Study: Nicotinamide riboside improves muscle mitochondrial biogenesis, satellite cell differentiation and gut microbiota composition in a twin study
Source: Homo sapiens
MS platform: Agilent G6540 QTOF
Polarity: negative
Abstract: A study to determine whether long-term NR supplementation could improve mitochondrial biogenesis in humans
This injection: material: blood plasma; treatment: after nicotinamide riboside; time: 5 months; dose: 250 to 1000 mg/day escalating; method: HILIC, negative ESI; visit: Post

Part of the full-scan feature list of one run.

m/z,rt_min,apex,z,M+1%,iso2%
687.000,6.67,9.3e2,-,-,-
396.988,6.67,9.1e2,-,-,-
532.997,6.67,9.1e2,-,-,-
434.992,6.67,8.6e2,-,-,-
466.991,6.67,8.3e2,-,-,-
416.992,6.68,9.1e2,-,-,-
614.998,6.68,9.1e2,-,-,-
333.000,6.68,8.8e2,-,-,-
464.997,6.68,8.5e2,-,-,-
444.992,6.68,8.3e2,-,-,-
322.996,6.69,1.1e3,-,-,-
314.989,6.69,8.9e2,-,-,-
597.004,6.69,8.6e2,-,-,-
242.989,6.69,8.2e2,-,-,-
296.998,6.70,1.2e3,-,-,-
691.001,6.70,1.0e3,-,-,-
162.985,6.70,1.0e3,-,-,-
630.999,6.70,8.7e2,-,-,-
510.997,6.70,8.6e2,-,-,-
456.990,6.70,8.4e2,-,-,-
318.990,6.70,8.3e2,-,-,-
362.991,6.70,8.1e2,-,-,-
536.999,6.71,9.3e2,-,-,-
584.996,6.71,9.0e2,-,-,-
488.994,6.71,8.5e2,-,-,-
544.997,6.71,8.3e2,-,-,-
540.999,6.71,8.2e2,-,-,-
422.965,6.72,1.1e3,-,-,-
368.991,6.72,9.7e2,-,-,-
737.000,6.72,9.2e2,-,-,-
468.993,6.72,8.7e2,-,-,-
722.988,6.72,8.4e2,-,-,-
787.000,6.72,8.3e2,-,-,-
734.994,6.73,9.2e2,-,-,-
226.993,6.73,8.9e2,-,-,-
587.001,6.73,8.6e2,-,-,-
318.987,6.74,1.0e3,-,-,-
328.991,6.74,9.3e2,-,-,-
568.994,6.74,8.4e2,-,-,-
617.003,6.74,8.4e2,-,-,-
